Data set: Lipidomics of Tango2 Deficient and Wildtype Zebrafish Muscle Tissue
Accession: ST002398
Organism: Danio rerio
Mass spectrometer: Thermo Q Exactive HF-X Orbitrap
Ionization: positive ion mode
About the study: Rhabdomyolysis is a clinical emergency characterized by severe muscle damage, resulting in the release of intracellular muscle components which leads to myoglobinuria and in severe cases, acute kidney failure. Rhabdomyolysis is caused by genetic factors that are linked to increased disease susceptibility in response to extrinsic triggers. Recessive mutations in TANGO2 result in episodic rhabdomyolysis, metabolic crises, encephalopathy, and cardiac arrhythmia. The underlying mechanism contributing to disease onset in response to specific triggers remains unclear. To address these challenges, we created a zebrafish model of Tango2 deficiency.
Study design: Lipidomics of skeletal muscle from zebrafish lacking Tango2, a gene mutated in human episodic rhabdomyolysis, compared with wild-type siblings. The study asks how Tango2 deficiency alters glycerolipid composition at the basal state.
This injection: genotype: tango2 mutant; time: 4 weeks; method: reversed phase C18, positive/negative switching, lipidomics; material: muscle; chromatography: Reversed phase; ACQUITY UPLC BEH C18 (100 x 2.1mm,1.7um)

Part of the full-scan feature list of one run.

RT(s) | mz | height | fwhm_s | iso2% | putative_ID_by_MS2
69 | 417.3366 | 1.6e8 | 8 | 5 | C27H45O3+
69 | 399.3261 | 1.1e8 | 8 | 5 | C27H43O2+
69 | 475.3399 | 1.1e8 | 6 | 5 |
82 | 425.1364 | 2.6e8 | 12 | 6 |
86 | 387.1804 | 2.0e8 | 11 | 4 |
125 | 518.3246 | 9.8e7 | 20 | 5 | LPC 18:3, C26H48NO7P [M+H]+
139 | 568.3401 | 1.4e8 | 20 | - | LPC 22:6, C30H50NO7P [M+H]+
152 | 520.3403 | 1.1e8 | 14 | 5 | LPC 18:2, C26H50NO7P [M+H]+
185 | 485.2899 | 1.2e8 | 23 | 7 | C29H41O6+
185 | 507.2720 | 5.2e7 | 23 | - |
198 | 522.3557 | 2.1e8 | 24 | 5 | LPC 18:1, C26H52NO7P [M+H]+
203 | 496.3398 | 3.0e8 | 20 | 5 | LPC 16:0, C24H50NO7P [M+H]+
207 | 637.3055 | 2.2e9 | 24 | 8 |
207 | 581.2428 | 3.2e8 | 24 | 7 |
207 | 1290.6312 | 9.6e7 | 9 | 30 |
207 | 1273.6048 | 8.9e7 | 11 | 28 |
208 | 654.3319 | 1.3e8 | 26 | 8 |
208 | 659.2871 | 8.0e7 | 22 | 8 |
208 | 1295.5865 | 5.9e7 | 12 | 31 |
210 | 529.3995 | 6.1e8 | 20 | 5 |
229 | 510.3562 | 5.7e7 | 23 | 5 |
241 | 621.3114 | 9.0e7 | 20 | 8 |
267 | 533.2804 | 4.4e8 | 20 | 8 |
267 | 440.4100 | 5.2e7 | 13 | 5 | C27H54NO3+
284 | 524.3716 | 1.2e8 | 18 | 5 | LPC 18:0, C26H54NO7P [M+H]+
284 | 780.3176 | 6.9e7 | 20 | 16 |
352 | 898.5969 | 5.0e7 | 11 | 19 |
394 | 565.4044 | 5.3e8 | 13 | 10 | Canthaxanthin (Euglenanone), C40H52O2 [M+H]+
397 | 1034.4122 | 5.9e7 | 15 | 27 |
400 | 540.4263 | 1.5e8 | 11 | 7 | C31H58NO6+
404 | 368.4253 | 9.1e7 | 14 | 3 |
433 | 800.5236 | 6.3e7 | 11 | 14 | PC 38:9, C46H74NO8P [M+H]+
445 | 338.3416 | 1.5e9 | 11 | 3 | C22H44NO+
445 | 344.3498 | 4.6e8 | 11 | 3 |
445 | 675.6763 | 3.8e8 | 11 | 13 |
445 | 776.5227 | 3.6e8 | 12 | 13 | C44H74NO8P [M+H]+
445 | 321.3151 | 1.2e8 | 11 | 3 | C22H41O+
447 | 565.4039 | 5.5e7 | 15 | 11 |
448 | 976.4426 | 5.8e7 | 12 | 26 |
456 | 826.5392 | 2.0e8 | 13 | 15 | PC 40:10, C48H76NO8P [M+H]+
469 | 802.5386 | 1.1e9 | 11 | 15 | PC 38:8, C46H76NO8P [M+H]+
478 | 778.5384 | 2.6e9 | 10 | 13 | PC 36:6, C44H76NO8P [M+H]+
478 | 800.5202 | 1.1e8 | 10 | - | C44H76NO8P [M+Na]+
478 | 1556.0701 | 5.8e7 | 8 | 45 |
480 | 852.5540 | 1.1e9 | 10 | 17 | PC 42:11, C50H78NO8P [M+H]+
484 | 681.4279 | 5.0e7 | 8 | 11 |
488 | 568.4573 | 1.1e8 | 9 | 8 | C33H62NO6+
492 | 850.5358 | 1.1e8 | 11 | - | C48H78NO8P [M+Na]+
493 | 828.5542 | 2.8e9 | 9 | 16 | PC 40:9, C48H78NO8P [M+H]+
495 | 804.5541 | 5.8e8 | 9 | 14 | C46H78NO8P [M+H]+
495 | 810.5075 | 1.5e8 | 9 | 15 | C47H73NO8P+
495 | 669.4877 | 6.7e7 | 9 | 12 |
496 | 752.5226 | 1.4e8 | 12 | - | PC 34:5, C42H74NO8P [M+H]+
497 | 808.5485 | 6.1e7 | 10 | 22 |
501 | 679.4485 | 5.8e7 | 10 | 13 |
501 | 762.5431 | 5.1e7 | 11 | 13 | PC O-36:7, C44H76NO7P [M+H]+
503 | 846.5643 | 7.4e7 | 10 | 16 |
503 | 894.6007 | 7.1e7 | 10 | 16 |
504 | 878.5698 | 3.2e9 | 10 | 18 |
504 | 728.5223 | 2.3e8 | 10 | 11 | PC 32:3, C40H74NO8P [M+H]+
504 | 900.5515 | 1.2e8 | 10 | 18 |
504 | 740.5224 | 6.4e7 | 15 | 12 | C41H75NO8P+
508 | 854.5696 | 8.6e8 | 9 | 17 | C50H81NO8P+
508 | 786.5069 | 1.8e8 | 9 | 14 | PE 40:9, C45H72NO8P [M+H]+
508 | 645.4877 | 8.5e7 | 11 | 11 |
511 | 754.5382 | 9.2e8 | 12 | 13 |
511 | 858.5643 | 1.6e8 | 9 | 18 |
511 | 1608.1017 | 6.4e7 | 8 | 51 |
512 | 804.5540 | 3.1e9 | 9 | 15 | PC 38:7, C46H78NO8P [M+H]+
512 | 826.5357 | 1.1e8 | 9 | - |
512 | 822.5644 | 5.6e7 | 9 | 16 | C46H80NO9P [M+H]+
514 | 647.4225 | 9.1e7 | 9 | 10 |
518 | 836.5228 | 1.2e9 | 8 | 16 |
518 | 695.5033 | 4.4e8 | 9 | 15 |
518 | 1672.0389 | 9.7e7 | 7 | 65 |
518 | 794.5694 | 7.1e7 | 9 | 13 | C45H81NO8P+
519 | 762.5434 | 6.6e7 | 8 | - | PC O-36:7, C44H76NO7P [M+H]+
519 | 1616.0694 | 5.7e7 | 7 | 58 |
519 | 340.3573 | 5.1e7 | 8 | - |
520 | 854.5695 | 8.7e8 | 9 | - | C50H81NO8P+
522 | 780.5539 | 4.5e9 | 9 | 13 | C44H78NO8P [M+H]+
522 | 1560.1009 | 2.1e8 | 8 | 48 |
522 | 1634.1171 | 5.2e7 | 8 | 60 |
523 | 880.5849 | 4.4e8 | 11 | 18 |
523 | 812.5224 | 1.2e8 | 9 | - |
523 | 802.5358 | 1.0e8 | 11 | - | C44H78NNaO8P+
523 | 1584.1011 | 7.6e7 | 8 | 48 |
523 | 671.5034 | 5.2e7 | 11 | 12 |
526 | 788.5586 | 2.5e8 | 8 | 13 |
526 | 872.5801 | 1.8e8 | 8 | 16 |
526 | 762.5072 | 1.2e8 | 9 | - |
526 | 621.4878 | 6.7e7 | 9 | - |
527 | 766.5382 | 3.7e8 | 8 | - |
527 | 816.5536 | 9.8e7 | 9 | - | C47H79NO8P+
531 | 852.5517 | 1.0e8 | 11 | - |
531 | 678.5068 | 5.2e7 | 9 | 9 | PC 28:0, C36H72NO8P [M+H]+
534 | 830.5700 | 4.1e9 | 10 | 16 |
534 | 1660.1337 | 1.2e8 | 8 | 58 |
535 | 1584.1027 | 1.3e8 | 8 | 64 |
535 | 812.5231 | 1.2e8 | 9 | - | C47H75NO8P+
535 | 675.5438 | 9.3e7 | 9 | 10 | C37H76N2O6P+
535 | 848.5800 | 8.6e7 | 15 | 14 | C48H82NO9P [M+H]+
535 | 1610.1185 | 6.9e7 | 10 | 72 |
535 | 1636.1332 | 5.8e7 | 8 | 60 |
535 | 671.5037 | 5.5e7 | 9 | - |
536 | 754.5386 | 1.6e9 | 10 | 12 |
536 | 807.5732 | 4.5e8 | 12 | - |
536 | 742.5385 | 3.7e8 | 19 | 12 | C41H76NO8P [M+H]+
537 | 838.5387 | 1.7e8 | 8 | 17 |
537 | 810.5640 | 9.1e7 | 9 | 20 |
537 | 704.5228 | 7.8e7 | 16 | 11 | C38H74NO8P [M+H]+
537 | 697.5197 | 6.6e7 | 9 | 15 |
539 | 860.5806 | 2.0e8 | 9 | 15 |
540 | 768.5543 | 4.6e8 | 20 | 12 |
540 | 906.6014 | 2.7e8 | 8 | 19 |
540 | 776.5594 | 7.9e7 | 16 | - | C45H78NO7P [M+H]+
541 | 820.5854 | 4.4e8 | 8 | 15 | C47H83NO8P+
543 | 880.5857 | 6.8e8 | 8 | 24 | PC 44:11, C52H82NO8P [M+H]+
545 | 856.5857 | 1.0e9 | 8 | 17 | C50H83NO8P+
547 | 730.5386 | 4.9e8 | 11 | 10 | C40H77NO8P+
547 | 836.5803 | 1.8e8 | 8 | 16 |
548 | 792.5541 | 1.3e9 | 9 | 17 | C45H79NO8P+
548 | 788.5232 | 3.2e8 | 8 | 16 |
548 | 647.5037 | 1.6e8 | 8 | - |
551 | 832.5853 | 4.9e8 | 8 | 16 |
551 | 818.5698 | 4.4e8 | 12 | - |
551 | 824.5801 | 9.5e7 | 9 | 16 | C46H83NO9P+
552 | 790.5747 | 3.2e8 | 12 | - | PC O-38:7, C46H80NO7P [M+H]+
552 | 796.5847 | 7.3e7 | 12 | 14 | C45H83NO8P+
553 | 874.5963 | 6.1e8 | 8 | 17 |
553 | 864.5537 | 5.5e7 | 8 | 14 | C51H79NO8P+
555 | 1536.1025 | 1.2e8 | 14 | - |
555 | 802.5364 | 5.9e7 | 10 | - | C44H78NO8P [M+Na]+
555 | 1654.1463 | 5.7e7 | 7 | 55 |
556 | 780.5545 | 6.9e9 | 9 | - | PC 36:5, C44H78NO8P [M+H]+
556 | 1560.1024 | 5.9e8 | 6 | 63 |
556 | 1586.1181 | 4.8e8 | 8 | 58 |
556 | 764.5593 | 2.6e8 | 9 | 12 | PC O-36:6, C44H78NO7P [M+H]+
556 | 838.5384 | 1.1e8 | 8 | - |
556 | 1570.1249 | 6.5e7 | 6 | 68 |
556 | 625.5191 | 5.9e7 | 9 | 10 | C41H70O5 [M+H-H2O]+
557 | 806.5700 | 3.5e9 | 12 | 15 | PC 38:6, C46H80NO8P [M+H]+
557 | 1612.1336 | 1.3e8 | 9 | - |
558 | 886.5961 | 3.0e8 | 8 | 18 |
560 | 1563.1195 | 2.5e8 | 12 | - |
560 | 1537.1065 | 1.1e8 | 14 | - |
560 | 814.5390 | 1.0e8 | 9 | 16 |
560 | 883.6053 | 6.1e7 | 10 | 8 |
561 | 692.5227 | 7.3e7 | 8 | 10 | C37H75NO8P+
562 | 850.5964 | 3.1e8 | 8 | 17 |
565 | 756.5544 | 6.1e9 | 9 | 12 |
565 | 1538.1177 | 8.4e8 | 9 | 46 |
565 | 1512.1027 | 5.3e8 | 6 | 44 |
565 | 721.5861 | 6.6e7 | 9 | 13 |
566 | 782.5698 | 6.0e9 | 12 | 13 |
566 | 1564.1319 | 4.3e8 | 10 | 50 |
568 | 718.5382 | 1.3e8 | 13 | 13 |
568 | 858.6008 | 8.5e7 | 17 | 16 | C50H84NO8P [M+H]+
568 | 740.5594 | 6.8e7 | 9 | - | PC O-34:4, C42H78NO7P [M+H]+
569 | 908.6166 | 1.3e8 | 6 | 18 |
570 | 764.5229 | 2.3e8 | 8 | 14 | C43H75NO8P+
570 | 738.5074 | 1.7e8 | 6 | - |
570 | 623.5036 | 1.3e8 | 8 | - | C41H67O4+
570 | 597.4880 | 9.8e7 | 8 | - |
570 | 625.5187 | 6.8e7 | 8 | 9 |
570 | 1591.1473 | 6.6e7 | 17 | - |
571 | 794.5700 | 8.2e8 | 8 | 14 | C45H81NO8P+
571 | 822.6008 | 2.4e8 | 6 | 15 | C47H85NO8P+
571 | 778.5750 | 6.5e7 | 8 | - |
573 | 900.6119 | 1.1e9 | 8 | 17 |
573 | 744.5543 | 2.8e8 | 24 | 12 | C41H78NO8P [M+H]+
574 | 1600.1365 | 1.2e8 | 13 | - |
574 | 1706.1760 | 9.2e7 | 8 | 69 |
577 | 806.5702 | 9.2e9 | 10 | 17 | PC 38:6, C46H80NO8P [M+H]+
577 | 1612.1343 | 1.4e9 | 8 | 68 |
578 | 1638.1498 | 9.1e8 | 8 | 61 |
578 | 790.5753 | 8.7e8 | 10 | - | PC O-38:7, C46H80NO7P [M+H]+
578 | 1596.1396 | 3.0e8 | 6 | 58 |
578 | 1589.1374 | 2.3e8 | 15 | - |
578 | 1550.1190 | 1.1e8 | 11 | 58 |
578 | 1622.1568 | 9.9e7 | 8 | 52 |
579 | 1664.1662 | 1.7e8 | 8 | 62 |
580 | 832.5858 | 4.1e9 | 13 | 17 | C48H82NO8P [M+H]+
580 | 1576.1351 | 2.0e8 | 9 | 59 |
580 | 828.5528 | 9.0e7 | 14 | - |
580 | 1626.1516 | 6.1e7 | 13 | 72 |
582 | 1602.1463 | 1.3e8 | 13 | 48 |
582 | 812.5806 | 1.2e8 | 6 | 15 | C45H83NO9P+
582 | 740.5230 | 7.8e7 | 9 | - |
582 | 764.5594 | 6.0e7 | 7 | - | PC O-36:6, C44H78NO7P [M+H]+
582 | 599.5041 | 5.8e7 | 9 | - |
582 | 854.5675 | 5.6e7 | 6 | 22 | C48H82NO8P [M+Na]+
583 | 770.5703 | 1.6e9 | 9 | 13 | C43H81NO8P+
583 | 778.5753 | 1.7e8 | 6 | - |
583 | 866.5701 | 5.8e7 | 6 | 20 |
583 | 884.6172 | 5.7e7 | 6 | 16 | PC 44:9, C52H86NO8P [M+H]+
584 | 794.5701 | 1.0e9 | 8 | - | C45H80NO8P [M+H]+
584 | 858.6021 | 7.7e8 | 8 | 16 | C50H84NO8P [M+H]+
584 | 838.5962 | 4.1e8 | 6 | 15 |
584 | 735.6021 | 6.2e7 | 8 | 12 |
585 | 570.5477 | 2.4e8 | 6 | 9 |
587 | 718.5386 | 1.6e8 | 9 | 11 |
588 | 706.5386 | 1.2e9 | 8 | 10 | PC 30:0, C38H76NO8P [M+H]+
588 | 766.5748 | 7.4e8 | 8 | 13 | PC O-36:5, C44H80NO7P [M+H]+
588 | 876.6121 | 3.6e8 | 8 | 18 |
588 | 798.5991 | 5.4e7 | 9 | - |
589 | 623.5039 | 4.6e8 | 9 | 11 |
589 | 902.6275 | 9.6e7 | 8 | 15 |
589 | 1528.0380 | 9.3e7 | 6 | 53 |
590 | 764.5233 | 8.9e8 | 9 | 13 |
590 | 790.5388 | 5.9e8 | 10 | 16 | C45H77NO8P+
590 | 649.5197 | 2.9e8 | 10 | 20 |
590 | 1554.0531 | 1.1e8 | 6 | 56 |
590 | 1488.1025 | 8.5e7 | 6 | - |
590 | 800.5796 | 5.5e7 | 13 | 12 |
590 | 1526.1205 | 5.2e7 | 8 | - |
590 | 1438.0853 | 5.2e7 | 8 | 46 |
592 | 1572.1029 | 5.2e7 | 8 | - |
593 | 782.5702 | 3.3e9 | 9 | - |
593 | 820.5858 | 2.4e9 | 9 | 15 | C47H82NO8P [M+H]+
593 | 732.5544 | 1.9e9 | 13 | 11 |
593 | 1514.1185 | 2.1e8 | 8 | - |
593 | 1590.1496 | 2.0e8 | 8 | - |
593 | 1602.1509 | 1.5e8 | 8 | 62 |
593 | 1564.1345 | 1.5e8 | 8 | 87 |
593 | 1552.1348 | 1.4e8 | 9 | - |
593 | 1616.1650 | 8.6e7 | 9 | 55 |
593 | 1464.1008 | 7.3e7 | 10 | 46 |
594 | 808.5858 | 2.4e9 | 9 | 14 |
594 | 835.6046 | 2.4e8 | 11 | 6 |
594 | 1540.1342 | 2.0e8 | 10 | - |
594 | 1628.1653 | 1.1e8 | 6 | 53 |
594 | 1485.1410 | 8.4e7 | 6 | 43 |
594 | 826.5954 | 7.8e7 | 14 | 18 |
594 | 1640.1663 | 5.2e7 | 8 | 93 |
595 | 703.5754 | 1.3e9 | 7 | 10 |
595 | 722.5124 | 8.2e7 | 6 | 13 | C41H73NO7P+
595 | 1435.1241 | 7.7e7 | 6 | 39 |
595 | 1511.1564 | 7.5e7 | 6 | 43 |
595 | 1523.1602 | 5.9e7 | 6 | 77 |
595 | 716.5591 | 5.6e7 | 9 | 7 |
597 | 738.6474 | 5.0e8 | 8 | 11 |
597 | 816.5541 | 5.6e7 | 8 | - |
598 | 852.6120 | 7.2e8 | 6 | 16 |
598 | 790.5754 | 2.3e8 | 6 | - | C46H81NO7P+
598 | 742.5751 | 1.2e8 | 6 | - | PC O-34:3, C42H80NO7P [M+H]+
598 | 1461.1399 | 6.9e7 | 8 | 42 |
599 | 1490.1183 | 2.0e8 | 8 | 44 |
599 | 1610.1762 | 8.6e7 | 6 | 56 |
600 | 846.6012 | 8.7e7 | 9 | - |
602 | 758.5701 | 8.0e9 | 9 | 13 | PC 34:2, C42H80NO8P [M+H]+
602 | 1516.1342 | 1.3e9 | 8 | 46 |
602 | 1578.1538 | 1.8e8 | 10 | 60 |
603 | 1542.1499 | 9.7e8 | 8 | 47 |
603 | 1605.1697 | 8.6e7 | 9 | - |
604 | 784.5859 | 5.2e9 | 10 | 13 |
604 | 1568.1646 | 3.5e8 | 8 | 50 |
604 | 627.5352 | 1.2e8 | 9 | 12 |
606 | 1550.1562 | 1.0e8 | 8 | - |
606 | 1478.1185 | 5.4e7 | 8 | 49 |
607 | 766.5388 | 2.2e8 | 8 | - |
607 | 740.5232 | 1.5e8 | 8 | - | C41H75NO8P+
607 | 625.5197 | 1.4e8 | 8 | - | C41H69O4+
607 | 1576.1722 | 1.2e8 | 8 | - |
607 | 1567.1537 | 1.0e8 | 12 | - |
607 | 599.5041 | 9.4e7 | 8 | - |
608 | 792.5911 | 1.9e9 | 7 | 14 | PC O-38:6, C46H82NO7P [M+H]+
608 | 818.6067 | 2.1e8 | 7 | - | PC O-40:7, C48H84NO7P [M+H]+
608 | 902.6278 | 2.1e8 | 6 | 17 |
609 | 796.5859 | 5.3e8 | 7 | - | C45H83NO8P+
609 | 1600.1715 | 1.1e8 | 6 | 84 |
609 | 577.5197 | 8.0e7 | 7 | 10 | C37H69O4+
609 | 824.6129 | 6.2e7 | 7 | - |
610 | 808.5861 | 4.0e9 | 9 | 29 |
610 | 1616.1665 | 1.7e8 | 7 | 98 |
610 | 1592.1658 | 1.6e8 | 12 | 64 |
610 | 1554.1520 | 8.0e7 | 12 | - |
610 | 878.6277 | 7.1e7 | 7 | 21 | C50H89NO9P+
612 | 834.6016 | 1.2e9 | 10 | - | C48H84NO8P [M+H]+
612 | 717.5914 | 1.7e8 | 7 | 12 | SM 35:1;O2, C40H81N2O6P [M+H]+
612 | 1642.1817 | 7.6e7 | 6 | 73 |
613 | 741.5913 | 2.9e8 | 7 | 12 |
613 | 1528.1360 | 6.8e7 | 10 | - |
614 | 748.5284 | 3.9e8 | 7 | - |
614 | 780.5916 | 5.8e7 | 16 | - | C45H83NO7P+
615 | 720.5545 | 1.5e9 | 7 | 11 | C39H79NO8P+
615 | 778.5391 | 2.3e8 | 7 | - |
615 | 774.5445 | 1.5e8 | 9 | - | C45H77NO7P+
615 | 705.5914 | 1.5e8 | 7 | 11 | C39H82N2O6P+
615 | 1504.1346 | 1.4e8 | 7 | 38 |
615 | 637.5196 | 1.2e8 | 7 | - |
615 | 716.5237 | 6.4e7 | 7 | 14 | C39H75NO8P+
615 | 1537.1956 | 5.9e7 | 6 | 47 |
615 | 1473.1626 | 5.2e7 | 6 | 42 |
617 | 753.6140 | 9.9e8 | 8 | 11 |
617 | 513.5377 | 2.2e8 | 9 | 8 |
617 | 1530.1493 | 1.6e8 | 9 | 47 |
617 | 742.5390 | 1.3e8 | 9 | - | C39H78NNaO8P+
617 | 601.5197 | 9.5e7 | 9 | - | C39H69O4+
617 | 1466.1200 | 9.0e7 | 8 | 44 |
617 | 752.6083 | 6.8e7 | 8 | - |
617 | 575.5039 | 5.7e7 | 9 | - | C37H67O4+
617 | 1499.1792 | 5.1e7 | 6 | 42 |
618 | 746.5704 | 2.2e9 | 9 | 12 |
618 | 271.3127 | 1.3e8 | 8 | - |
618 | 1492.1365 | 1.3e8 | 8 | 38 |
618 | 1556.1671 | 1.1e8 | 10 | 49 |
619 | 1518.1518 | 1.1e8 | 6 | 47 |
620 | 772.5859 | 2.0e9 | 15 | 13 | C43H83NO8P+
622 | 766.5390 | 6.1e8 | 7 | 17 |
622 | 625.5196 | 3.5e8 | 6 | 13 | C41H69O4+
622 | 814.5961 | 2.9e8 | 6 | 15 |
622 | 1532.0698 | 5.7e7 | 6 | 61 |
622 | 692.5595 | 5.3e7 | 7 | 8 |
623 | 768.5904 | 5.7e8 | 6 | 13 | C44H82NO7P [M+H]+
623 | 806.6066 | 3.5e8 | 6 | - | C47H85NO7P+
623 | 794.6060 | 3.5e8 | 6 | - | PC O-38:5, C46H84NO7P [M+H]+
623 | 840.6118 | 3.4e8 | 7 | 15 |
623 | 718.5738 | 8.3e7 | 16 | - |
624 | 860.6171 | 5.6e8 | 7 | - |
625 | 1581.1700 | 7.9e7 | 9 | 47 |
625 | 856.5836 | 5.7e7 | 9 | 18 |
627 | 834.6016 | 6.5e9 | 7 | 19 | PC 40:6, C48H84NO8P [M+H]+
627 | 1668.1970 | 3.7e8 | 5 | 64 |
627 | 1606.1818 | 1.8e8 | 7 | 60 |
628 | 822.6014 | 4.5e8 | 14 | - | C47H85NO8P+
628 | 818.6067 | 7.4e7 | 9 | - | PC O-40:7, C48H84NO7P [M+H]+
628 | 1644.1967 | 7.3e7 | 6 | 59 |
628 | 1545.1675 | 5.0e7 | 8 | 27 |
629 | 711.5667 | 1.7e8 | 6 | 10 |
629 | 570.5475 | 1.4e8 | 8 | 9 |
629 | 1568.1664 | 7.3e7 | 8 | 74 |
629 | 1594.1793 | 5.2e7 | 9 | - |
630 | 798.6012 | 2.8e8 | 16 | 14 | C45H85NO8P+
630 | 762.5442 | 1.7e8 | 8 | - | PC O-36:7, C44H76NO7P [M+H]+
630 | 742.5391 | 1.4e8 | 8 | - | C41H77NO8P+
630 | 724.5284 | 1.1e8 | 8 | 13 | C41H75NO7P+
630 | 601.5196 | 9.4e7 | 8 | - | C39H69O4+
632 | 806.6066 | 4.3e8 | 6 | 8 | C47H85NO7P+
632 | 862.6317 | 3.0e8 | 8 | 16 | PC 42:6, C50H88NO8P [M+H]+
632 | 750.5443 | 1.1e8 | 8 | 12 |
632 | 754.5386 | 1.0e8 | 6 | - | C42H77NO8P+
632 | 613.5193 | 6.4e7 | 6 | 13 |
633 | 744.5906 | 2.7e8 | 8 | - |
633 | 792.5913 | 1.0e8 | 8 | - | PC O-38:6, C46H82NO7P [M+H]+
633 | 770.6058 | 7.2e7 | 8 | - |
633 | 848.6164 | 5.3e7 | 10 | - |
634 | 663.4543 | 3.3e9 | 6 | 11 |
634 | 828.6122 | 9.6e8 | 6 | 15 |
634 | 607.3916 | 7.5e8 | 6 | 8 |
634 | 1342.9289 | 3.4e8 | 5 | 45 |
634 | 551.3290 | 3.2e8 | 6 | 7 |
634 | 495.2662 | 2.9e8 | 6 | 6 | C30H40O4P+
634 | 1325.9026 | 1.3e8 | 5 | 43 |
634 | 439.2035 | 1.1e8 | 6 | - |
634 | 824.6102 | 7.2e7 | 15 | - |
634 | 680.4805 | 6.0e7 | 6 | 9 |
634 | 327.0781 | 5.6e7 | 6 | - |
634 | 721.5076 | 5.1e7 | 6 | - |
635 | 854.6278 | 1.2e9 | 6 | 15 |
635 | 750.6014 | 9.9e7 | 5 | 12 | C41H85NO8P+
637 | 1588.1957 | 9.1e7 | 6 | 52 |
637 | 1614.2085 | 8.7e7 | 5 | 49 |
637 | 776.6170 | 5.9e7 | 5 | 15 | PC 35:0, C43H86NO8P [M+H]+
638 | 792.5542 | 1.2e9 | 8 | 15 |
638 | 651.5351 | 5.6e8 | 8 | 14 |
638 | 1584.1000 | 1.7e8 | 6 | 61 |
639 | 734.5700 | 4.0e9 | 8 | 11 |
639 | 1468.1334 | 3.2e8 | 6 | 39 |
639 | 1552.1333 | 2.1e8 | 8 | 50 |
639 | 1526.1144 | 1.0e8 | 6 | 50 |
640 | 1494.1494 | 1.3e9 | 8 | 45 |
640 | 1544.1666 | 6.2e7 | 9 | - |
642 | 760.5858 | 1.1e10 | 10 | 12 | C42H82NO8P [M+H]+
642 | 1520.1655 | 2.3e9 | 8 | 47 |
642 | 810.6012 | 5.7e8 | 9 | - | C46H84NO8P [M+H]+
642 | 1570.1810 | 1.7e8 | 8 | - |
642 | 1596.1977 | 6.1e7 | 10 | - |
643 | 1546.1808 | 7.3e8 | 9 | 46 |
643 | 718.5748 | 8.9e7 | 9 | 8 | PC O-32:1, C40H80NO7P [M+H]+
645 | 744.5909 | 1.7e8 | 8 | 9 |
645 | 520.5094 | 7.9e7 | 6 | - | Cer 34:1;O2, C34H67NO3 [M+H-H2O]+
647 | 750.5445 | 1.3e8 | 8 | - | C43H77NO7P+
647 | 731.6071 | 1.3e8 | 6 | - | SM 36:1;O2, C41H83N2O6P [M+H]+
647 | 550.6292 | 1.1e8 | 8 | 9 |
647 | 818.6064 | 6.1e7 | 6 | - |
647 | 706.5749 | 5.3e7 | 6 | - | PC O-31:0, C39H80NO7P [M+H]+
648 | 812.6173 | 1.0e9 | 8 | 14 | PC 38:3, C46H86NO8P [M+H]+
648 | 834.6013 | 1.1e8 | 19 | - |
648 | 1598.2130 | 7.4e7 | 9 | 54 |
648 | 645.5458 | 5.8e7 | 6 | 10 |
648 | 671.5614 | 5.7e7 | 6 | 10 |
648 | 780.5546 | 5.5e7 | 8 | - |
649 | 786.6017 | 6.0e9 | 9 | 14 | C44H85NO8P+
649 | 1572.1963 | 3.0e8 | 11 | 51 |
649 | 848.6170 | 1.8e8 | 6 | 21 | C49H86NO8P [M+H]+
649 | 808.5840 | 1.2e8 | 8 | - |
649 | 335.2582 | 7.4e7 | 6 | - | C21H35O3+
649 | 842.6285 | 6.7e7 | 8 | 14 |
651 | 617.5146 | 9.4e7 | 6 | 12 | C39H69O5+
